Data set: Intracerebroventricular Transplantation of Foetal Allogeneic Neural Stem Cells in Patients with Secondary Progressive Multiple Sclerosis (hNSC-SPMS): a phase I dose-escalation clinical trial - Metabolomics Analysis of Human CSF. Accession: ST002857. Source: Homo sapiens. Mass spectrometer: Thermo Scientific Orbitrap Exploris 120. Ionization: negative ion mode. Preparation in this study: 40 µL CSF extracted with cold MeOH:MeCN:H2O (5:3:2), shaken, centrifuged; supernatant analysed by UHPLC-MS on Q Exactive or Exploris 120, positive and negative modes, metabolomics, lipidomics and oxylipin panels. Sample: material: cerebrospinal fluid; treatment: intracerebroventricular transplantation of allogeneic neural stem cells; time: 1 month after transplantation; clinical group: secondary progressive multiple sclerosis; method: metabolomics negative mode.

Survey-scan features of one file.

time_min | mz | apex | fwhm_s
1.84 | 228.0409 | 7.3e5 | 1
1.84 | 230.1398 | 6.8e5 | 1
1.84 | 229.0380 | 4.6e5 | 1
1.84 | 170.1187 | 2.3e5 | 1
1.84 | 94.9806 | 1.6e5 | 1
1.84 | 93.0014 | 1.2e5 | 4
1.84 | 175.0795 | 1.1e5 | 2
1.85 | 243.1601 | 1.2e6 | 1
1.85 | 209.0820 | 1.2e5 | 2
1.85 | 225.0076 | 3.0e5 | 1
1.85 | 249.1529 | 2.2e5 | 1
1.85 | 211.0612 | 1.6e5 | 1
1.85 | 115.0401 | 1.5e5 | 25
1.85 | 163.0765 | 1.0e5 | 2
1.85 | 377.0760 | 8.3e4 | 4
1.85 | 122.0247 | 7.4e4 | 2
1.85 | 271.1188 | 6.9e4 | 5
1.86 | 300.0435 | 2.7e5 | 4
1.86 | 211.1339 | 1.3e5 | 2
1.86 | 267.1602 | 1.2e5 | 3
1.86 | 194.0822 | 9.9e4 | 1
1.86 | 185.1183 | 1.0e6 | 1
1.86 | 201.1132 | 2.7e5 | 1
1.86 | 87.0088 | 1.5e5 | 5
1.86 | 355.0185 | 1.3e5 | 5
1.86 | 263.0597 | 1.1e5 | 2
1.86 | 303.1814 | 9.7e4 | 2
1.86 | 177.0952 | 8.4e4 | 2
1.86 | 222.0703 | 7.7e4 | 6
1.86 | 223.1007 | 7.4e4 | 5
1.86 | 155.0826 | 7.0e4 | 3
1.87 | 175.0616 | 6.1e5 | 1
1.87 | 286.0867 | 3.1e5 | 6
1.87 | 357.1555 | 1.4e5 | 1
1.87 | 241.1080 | 9.7e4 | 2
1.87 | 155.0714 | 9.4e4 | 6
1.87 | 447.1344 | 1.4e6 | 1
1.87 | 201.1496 | 3.1e5 | 2
1.87 | 287.0800 | 3.0e5 | 5
1.87 | 153.0557 | 1.5e5 | 1
1.87 | 297.1344 | 1.5e5 | 2
1.87 | 381.0474 | 9.8e4 | 5
1.87 | 333.1111 | 6.6e4 | 1
1.87 | 291.1450 | 6.5e4 | 4
1.87 | 257.1758 | 6.5e4 | 6
1.87 | 221.0671 | 8.9e5 | 6
1.87 | 149.0096 | 4.3e5 | 1
1.87 | 286.0826 | 3.9e5 | 6
1.87 | 353.0316 | 2.1e5 | 4
1.87 | 281.0882 | 1.8e5 | 6
1.87 | 377.0217 | 1.6e5 | 5
1.87 | 267.0725 | 1.4e5 | 5
1.87 | 279.0482 | 1.2e5 | 5
1.87 | 356.0163 | 1.1e5 | 6
1.87 | 301.1293 | 7.7e4 | 7
1.87 | 167.0714 | 7.2e4 | 8
1.88 | 300.0983 | 7.5e5 | 6
1.88 | 521.1372 | 2.6e5 | 20
1.88 | 302.0733 | 2.6e5 | 6
1.88 | 91.0220 | 2.4e5 | 2
1.88 | 324.1792 | 2.0e5 | 1
1.88 | 482.2611 | 1.8e5 | 1
1.88 | 310.1636 | 1.7e5 | 1
1.88 | 278.0507 | 1.3e5 | 6
1.88 | 264.1580 | 9.4e4 | 1
1.88 | 329.1606 | 7.1e4 | 6
1.88 | 197.0818 | 6.5e4 | 6
1.88 | 129.0921 | 7.9e5 | 1
1.88 | 121.0295 | 6.7e5 | 1
1.88 | 276.0538 | 4.3e5 | 6
1.88 | 103.0401 | 3.3e5 | 22
1.88 | 283.1551 | 2.3e5 | 1
1.88 | 507.1216 | 1.4e5 | 6
1.88 | 269.1395 | 1.3e5 | 1
1.88 | 141.0921 | 1.3e5 | 2
1.88 | 327.1635 | 1.2e5 | 1
1.88 | 237.1166 | 9.4e4 | 1
1.88 | 375.2752 | 7.4e4 | 11
1.88 | 329.1094 | 6.4e4 | 6
1.89 | 307.1039 | 1.4e6 | 1
1.89 | 225.0076 | 7.1e5 | 2
1.89 | 297.0751 | 7.0e5 | 1
1.89 | 443.1415 | 5.5e5 | 6
1.89 | 253.1445 | 4.6e5 | 1
1.89 | 262.0979 | 4.6e5 | 1
1.89 | 185.1003 | 1.4e5 | 1
1.89 | 338.0603 | 1.2e5 | 7
1.89 | 465.1623 | 1.1e5 | 1
1.89 | 209.1547 | 1.1e5 | 1
1.89 | 587.3073 | 9.8e4 | 2
1.89 | 322.1185 | 9.7e4 | 1
1.89 | 222.0666 | 8.9e4 | 5
1.89 | 308.1033 | 7.9e4 | 1
1.89 | 343.1249 | 6.5e4 | 5
1.89 | 225.1496 | 3.5e5 | 1
1.89 | 243.1602 | 3.0e5 | 1
1.89 | 297.0653 | 1.3e5 | 6
1.89 | 387.2023 | 8.2e4 | 3
1.90 | 162.0197 | 2.2e5 | 1
1.90 | 233.0462 | 1.1e5 | 2
1.90 | 118.0298 | 9.9e4 | 1
1.90 | 189.0772 | 8.8e4 | 2
1.90 | 99.0452 | 7.2e4 | 14
1.90 | 207.1058 | 7.4e5 | 13
1.90 | 136.0166 | 3.0e5 | 1
1.90 | 339.0028 | 1.9e5 | 5
1.90 | 267.1240 | 1.6e5 | 2
1.90 | 255.1602 | 1.5e5 | 6
1.91 | 194.9058 | 1.1e5 | 8
1.91 | 315.1449 | 8.4e4 | 6
1.91 | 317.1607 | 7.1e4 | 5
1.91 | 182.9886 | 3.6e5 | 2
1.91 | 135.0452 | 3.1e5 | 3
1.91 | 218.0822 | 2.6e5 | 1
1.91 | 366.2203 | 1.1e5 | 4
1.91 | 209.0043 | 7.8e4 | 14
1.92 | 329.1970 | 1.8e5 | 3
1.92 | 463.1126 | 1.7e5 | 19
1.92 | 341.1795 | 6.9e4 | 4
1.92 | 279.0126 | 1.1e6 | 1
1.92 | 301.0057 | 1.1e6 | 1
1.92 | 483.0852 | 9.6e5 | 1
1.92 | 305.0315 | 7.8e5 | 1
1.92 | 301.0601 | 7.5e5 | 1
1.92 | 373.0452 | 3.7e5 | 1
1.92 | 288.0437 | 3.0e5 | 1
1.92 | 302.0051 | 2.2e5 | 3
1.92 | 289.0413 | 1.9e5 | 2
1.92 | 317.1970 | 1.5e5 | 1
1.92 | 375.0244 | 1.5e5 | 1
1.92 | 305.1607 | 1.0e5 | 1
1.92 | 421.1481 | 7.9e4 | 4
1.92 | 199.1703 | 7.1e4 | 4
1.92 | 655.1590 | 7.0e4 | 5
1.92 | 357.0140 | 6.7e4 | 6
1.92 | 171.0275 | 6.6e4 | 5
1.92 | 278.0151 | 4.0e5 | 1
1.92 | 116.9725 | 2.1e5 | 16
1.92 | 102.9568 | 1.8e5 | 10
1.92 | 359.1872 | 1.2e5 | 2
1.92 | 303.0026 | 1.2e5 | 2
1.92 | 335.0212 | 9.8e4 | 8
1.92 | 389.0764 | 8.0e4 | 2
1.92 | 104.9539 | 6.8e4 | 9
1.93 | 150.0091 | 1.1e6 | 1
1.93 | 212.0459 | 5.2e5 | 1
1.93 | 91.0220 | 4.3e5 | 2
1.93 | 309.1382 | 3.9e5 | 1
1.93 | 169.0344 | 2.0e5 | 2
1.93 | 309.1532 | 1.6e5 | 2
1.93 | 87.0452 | 1.3e5 | 4
1.93 | 160.0377 | 1.1e5 | 11
1.93 | 147.0187 | 1.1e5 | 3
1.93 | 118.9269 | 1.0e5 | 2
1.93 | 307.1585 | 9.5e5 | 1
1.93 | 89.0244 | 5.9e5 | 6
1.93 | 359.0655 | 4.7e5 | 8
1.93 | 353.0136 | 4.2e5 | 2
1.93 | 235.1192 | 3.4e5 | 2
1.93 | 355.0105 | 2.6e5 | 2
1.93 | 74.9908 | 2.4e5 | 1
1.93 | 66.0098 | 1.4e5 | 4
1.93 | 248.0799 | 1.4e5 | 3
1.93 | 238.1018 | 1.2e5 | 6
1.93 | 227.2017 | 1.2e5 | 13
1.93 | 82.9541 | 1.2e5 | 9
1.93 | 114.9363 | 9.0e4 | 8
1.93 | 124.0404 | 7.5e4 | 22
1.93 | 130.9312 | 7.2e4 | 8
1.94 | 297.0751 | 1.1e6 | 1
1.94 | 262.0979 | 8.8e5 | 1
1.94 | 237.0620 | 5.0e5 | 1
1.94 | 601.3231 | 3.5e5 | 1
1.94 | 253.0933 | 2.1e5 | 10
1.94 | 169.0870 | 2.0e5 | 2
1.94 | 271.1551 | 1.4e5 | 3
1.94 | 181.0870 | 1.1e5 | 6
1.94 | 193.0870 | 1.1e5 | 3
1.94 | 257.1032 | 6.7e4 | 8
1.94 | 300.0257 | 8.7e5 | 2
1.94 | 181.0358 | 7.9e5 | 1
1.94 | 347.1510 | 3.6e5 | 1
1.94 | 227.0412 | 3.4e5 | 1
1.94 | 144.0455 | 2.9e5 | 2
1.94 | 167.0201 | 2.4e5 | 2
1.94 | 313.1145 | 2.0e5 | 9
1.94 | 358.9931 | 1.6e5 | 1
1.94 | 375.1662 | 1.5e5 | 2
1.94 | 74.9900 | 1.2e5 | 2
1.94 | 309.1707 | 1.2e5 | 2
1.94 | 329.1607 | 6.5e4 | 1
1.94 | 337.0180 | 6.5e4 | 4
1.95 | 287.0445 | 1.3e6 | 1
1.95 | 279.0126 | 1.1e6 | 1
1.95 | 291.0158 | 9.2e5 | 1
1.95 | 143.1077 | 7.8e5 | 1
1.95 | 112.9861 | 6.3e5 | 1
1.95 | 447.0641 | 4.9e5 | 2
1.95 | 227.0218 | 3.5e5 | 1
1.95 | 259.0827 | 2.5e5 | 1
1.95 | 183.1026 | 1.5e5 | 2
1.95 | 147.9589 | 1.3e5 | 11
1.95 | 111.0452 | 1.2e5 | 2
1.95 | 138.0197 | 6.8e5 | 2
1.95 | 168.0302 | 5.5e5 | 1
1.95 | 156.9909 | 2.4e5 | 14
1.95 | 401.2181 | 1.4e5 | 2
1.95 | 295.0860 | 1.4e5 | 10
1.95 | 215.0328 | 1.3e5 | 5
1.95 | 208.1056 | 6.6e4 | 2
1.96 | 182.9886 | 1.5e5 | 2
1.96 | 345.0498 | 1.5e5 | 9
1.96 | 298.1189 | 7.1e4 | 5
1.96 | 158.9100 | 7.0e4 | 2
1.96 | 235.0647 | 2.2e5 | 1
1.96 | 323.1687 | 1.6e5 | 2
1.96 | 155.0714 | 1.3e5 | 2
1.97 | 287.0445 | 1.3e6 | 1
1.97 | 222.1211 | 7.4e5 | 11
1.97 | 393.1717 | 3.7e5 | 1
1.97 | 150.9888 | 3.7e5 | 1
1.97 | 226.9869 | 3.6e5 | 1
1.97 | 369.1272 | 3.0e5 | 2
1.97 | 421.2231 | 3.0e5 | 1
1.97 | 379.1561 | 2.3e5 | 1
1.97 | 329.2333 | 1.9e5 | 2
1.97 | 303.0570 | 1.6e5 | 2
1.97 | 136.9669 | 1.6e5 | 11
1.97 | 395.1510 | 1.1e5 | 1
1.97 | 371.1243 | 1.1e5 | 1
1.97 | 171.8316 | 1.1e5 | 1
1.97 | 396.1461 | 1.0e5 | 1
1.97 | 299.0265 | 1.1e6 | 1
1.97 | 147.9465 | 5.9e5 | 8
1.97 | 297.1196 | 4.8e5 | 10
1.97 | 300.0256 | 2.0e5 | 1
1.97 | 228.9905 | 8.9e4 | 17
1.98 | 237.0984 | 9.8e5 | 10
1.98 | 212.8347 | 4.1e5 | 6
1.98 | 314.7289 | 2.6e5 | 6
1.98 | 283.1039 | 2.6e5 | 10
1.98 | 310.7332 | 2.1e5 | 6
1.98 | 313.0422 | 1.1e5 | 1
1.98 | 273.0751 | 1.1e5 | 10
1.98 | 261.0803 | 1.1e5 | 2
1.98 | 316.7266 | 1.0e5 | 6
1.98 | 305.2156 | 1.4e6 | 2
1.98 | 161.1003 | 9.9e5 | 10
1.98 | 123.9021 | 7.2e5 | 13
1.98 | 312.7311 | 3.9e5 | 6
1.98 | 257.1758 | 2.8e5 | 3
1.98 | 156.0666 | 1.2e5 | 3
1.98 | 208.1092 | 7.2e4 | 12
1.99 | 149.9447 | 2.5e5 | 10
1.99 | 253.0753 | 1.9e5 | 1
1.99 | 225.1132 | 7.2e4 | 3
1.99 | 171.8315 | 6.5e4 | 2
1.99 | 125.9003 | 2.8e5 | 10
1.99 | 167.8366 | 1.9e5 | 3
1.99 | 190.0510 | 1.0e5 | 1
1.99 | 99.0064 | 9.3e4 | 6
1.99 | 251.0777 | 8.2e4 | 1
1.99 | 269.1759 | 7.9e4 | 6
1.99 | 385.1396 | 7.9e4 | 1
2.00 | 397.2266 | 1.2e6 | 1
2.00 | 461.1161 | 6.8e5 | 22
2.00 | 199.1340 | 5.0e5 | 3
2.00 | 421.2267 | 5.0e5 | 1
2.00 | 407.1873 | 3.1e5 | 2
2.00 | 383.1428 | 2.7e5 | 1
2.00 | 182.9549 | 2.2e5 | 9
2.00 | 236.8791 | 1.9e5 | 5
2.00 | 238.8774 | 1.5e5 | 5
2.00 | 337.1845 | 1.2e5 | 2
2.00 | 238.0980 | 1.1e5 | 5
2.00 | 410.1620 | 8.3e4 | 1
2.00 | 162.1037 | 8.0e4 | 10
2.00 | 409.1667 | 7.7e4 | 1
2.00 | 149.0608 | 1.3e6 | 2
2.00 | 225.7958 | 1.1e6 | 8
2.00 | 150.0019 | 5.9e5 | 1
2.00 | 180.9567 | 5.4e5 | 11
2.00 | 323.1899 | 4.8e5 | 1
2.00 | 214.8329 | 3.8e5 | 7
2.00 | 227.7936 | 3.3e5 | 6
2.00 | 103.9567 | 2.0e5 | 7
2.00 | 271.8876 | 1.6e5 | 5
2.00 | 136.8619 | 1.0e5 | 7
2.00 | 131.0350 | 6.5e4 | 7
2.01 | 441.2528 | 6.3e5 | 1
2.01 | 415.2338 | 1.7e5 | 2
2.01 | 216.8302 | 1.2e5 | 6
2.01 | 105.9549 | 1.0e5 | 5
2.01 | 191.0564 | 6.6e4 | 2
2.01 | 318.0361 | 1.1e6 | 1
2.01 | 355.0106 | 9.9e5 | 1
2.01 | 161.0458 | 7.4e5 | 1
2.01 | 319.0339 | 7.3e5 | 1
2.01 | 178.0768 | 5.7e5 | 1
2.01 | 275.1140 | 5.1e5 | 2
2.01 | 354.0125 | 4.4e5 | 1
2.01 | 380.0325 | 4.0e5 | 1
2.01 | 321.1196 | 3.4e5 | 1
2.01 | 319.2314 | 2.9e5 | 2
2.01 | 485.2794 | 2.9e5 | 1
2.01 | 269.8894 | 1.7e5 | 9
2.01 | 241.1081 | 1.2e5 | 1
2.01 | 172.9579 | 1.2e5 | 2
2.01 | 311.0909 | 1.0e5 | 2
2.01 | 269.2122 | 9.4e4 | 9
2.01 | 367.0294 | 8.3e4 | 2
2.01 | 343.2125 | 1.2e6 | 2
2.01 | 366.2217 | 5.1e5 | 5
2.01 | 302.0050 | 4.4e5 | 1
2.01 | 403.1971 | 2.8e5 | 2
2.01 | 303.0024 | 2.2e5 | 1
2.01 | 336.9824 | 1.9e5 | 1
2.01 | 409.2362 | 1.9e5 | 1
2.01 | 291.1601 | 1.4e5 | 2
2.01 | 420.1515 | 1.3e5 | 4
2.01 | 431.0319 | 1.1e5 | 2
2.01 | 282.9950 | 9.8e4 | 2
2.01 | 389.1815 | 9.2e4 | 1
2.01 | 573.3297 | 8.6e4 | 2
2.01 | 368.2193 | 8.4e4 | 2
2.01 | 381.0308 | 7.0e4 | 2
2.02 | 179.9858 | 1.1e6 | 1
2.02 | 181.9828 | 3.0e5 | 1
2.02 | 421.2030 | 2.1e5 | 2
2.02 | 445.2959 | 2.0e5 | 1
2.02 | 313.0422 | 1.5e5 | 2
2.02 | 358.9933 | 1.4e5 | 2
2.02 | 211.1339 | 1.1e5 | 3
2.02 | 138.9651 | 8.3e4 | 10
2.02 | 805.3811 | 6.7e4 | 1
2.02 | 286.2024 | 7.1e5 | 1
2.02 | 307.1946 | 5.7e5 | 3
2.02 | 136.8632 | 4.6e5 | 8
2.02 | 272.1868 | 1.6e5 | 1
2.02 | 397.1584 | 1.4e5 | 2
2.02 | 169.0870 | 1.3e5 | 2
2.02 | 127.8973 | 1.2e5 | 11
2.03 | 337.2056 | 1.0e6 | 1
2.03 | 708.3487 | 5.4e5 | 1
2.03 | 300.0256 | 5.2e5 | 3
2.03 | 237.0440 | 4.6e5 | 2
2.03 | 152.0353 | 3.6e5 | 3
2.03 | 335.1174 | 3.4e5 | 1
2.03 | 285.1708 | 2.2e5 | 2
2.03 | 158.9103 | 8.8e4 | 5
2.03 | 309.1705 | 7.8e4 | 2
2.03 | 277.1445 | 5.0e5 | 1
2.03 | 335.1353 | 3.8e5 | 1
2.03 | 329.2882 | 3.6e5 | 8
2.03 | 316.0749 | 3.4e5 | 1
2.03 | 366.1678 | 2.4e5 | 6
2.03 | 259.1191 | 2.3e5 | 1
2.03 | 291.0313 | 2.1e5 | 1
2.03 | 277.1297 | 2.0e5 | 1
2.03 | 302.0591 | 1.9e5 | 1
2.03 | 183.1027 | 1.6e5 | 1
2.03 | 171.1391 | 1.5e5 | 6
2.03 | 418.3441 | 1.2e5 | 5
2.03 | 227.0220 | 1.2e5 | 2
2.03 | 435.2516 | 7.0e4 | 1
2.04 | 270.2075 | 5.0e5 | 1
2.04 | 80.9168 | 4.5e5 | 1
2.04 | 357.1227 | 2.6e5 | 9
2.04 | 167.0201 | 2.0e5 | 2
2.04 | 165.0557 | 8.0e4 | 5
2.04 | 158.0612 | 7.6e5 | 1
2.04 | 374.0440 | 6.9e5 | 2
2.04 | 381.2317 | 6.7e5 | 1
2.04 | 375.0419 | 5.3e5 | 2
2.04 | 427.0324 | 3.6e5 | 3
2.04 | 429.1801 | 2.6e5 | 8
2.04 | 175.0764 | 2.3e5 | 2
2.04 | 433.0121 | 1.4e5 | 4
2.04 | 391.0557 | 1.4e5 | 2
2.04 | 352.2016 | 1.1e5 | 6
2.04 | 522.1376 | 1.1e5 | 18
2.04 | 357.1919 | 8.5e4 | 6
2.04 | 227.1288 | 7.6e4 | 2
2.04 | 371.0840 | 7.5e4 | 9
2.04 | 497.1287 | 6.5e4 | 5
2.05 | 417.2106 | 7.6e5 | 1
2.05 | 363.2211 | 5.3e5 | 1
2.05 | 383.1747 | 3.5e5 | 8
2.05 | 443.1959 | 3.0e5 | 9
2.05 | 372.1393 | 7.3e4 | 2
2.05 | 195.1026 | 6.8e4 | 2
2.05 | 163.0765 | 1.1e6 | 1
2.05 | 215.1653 | 8.3e5 | 1
2.05 | 311.1173 | 2.5e5 | 9
2.05 | 345.2283 | 1.4e5 | 1
2.05 | 191.0714 | 1.3e5 | 4
2.05 | 265.0933 | 1.2e5 | 2
2.05 | 454.0517 | 1.1e5 | 3
2.05 | 241.0025 | 9.3e4 | 2
2.05 | 307.2004 | 9.2e4 | 5
